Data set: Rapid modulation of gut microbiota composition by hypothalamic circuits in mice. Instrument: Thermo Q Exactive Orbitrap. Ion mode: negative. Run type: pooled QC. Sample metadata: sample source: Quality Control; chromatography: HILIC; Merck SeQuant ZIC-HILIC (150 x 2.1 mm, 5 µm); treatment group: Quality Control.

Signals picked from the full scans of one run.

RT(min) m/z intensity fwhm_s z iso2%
8.55 276.017 2.8e5 9 - -
8.55 143.000 2.7e5 16 - -
8.55 298.177 2.6e5 16 - -
8.55 112.053 2.5e5 22 - -
8.55 412.220 2.4e5 9 - -
8.55 111.010 2.2e5 19 - -
8.55 415.220 1.9e5 9 - -
8.55 120.014 1.5e5 13 - -
8.55 500.309 1.4e5 19 - -
8.55 456.283 1.2e5 16 - -
8.55 239.078 1.0e5 16 - -
8.55 128.961 8.8e4 22 - -
8.55 461.241 8.6e4 16 - -
8.55 403.202 8.2e4 13 - -
8.55 269.087 7.5e4 13 - -
8.55 132.014 7.3e4 36 - -
8.55 827.566 4.6e4 13 - -
8.55 122.026 4.3e4 45 - -
8.55 110.026 3.4e4 19 - -
8.60 289.069 4.6e5 13 - -
8.60 415.256 3.6e5 13 1 -
8.60 358.199 3.5e5 16 - -
8.60 383.230 3.5e5 16 1 -
8.60 227.141 3.5e5 16 - -
8.60 515.287 1.8e5 19 - -
8.60 362.175 1.6e5 13 - -
8.60 83.026 1.5e5 35 - -
8.60 230.999 1.4e5 45 - -
8.60 182.981 1.4e5 42 - -
8.60 454.267 1.4e5 13 - -
8.60 486.293 1.3e5 19 - -
8.60 327.094 1.2e5 13 - -
8.60 197.013 8.0e4 13 - -
8.60 171.067 7.7e4 22 - -
8.60 142.983 7.3e4 19 - -
8.60 159.067 7.1e4 19 - -
8.60 100.005 6.4e4 26 - -
8.60 162.984 6.2e4 39 - -
8.60 475.220 6.2e4 26 - -
8.60 82.947 6.1e4 22 - -
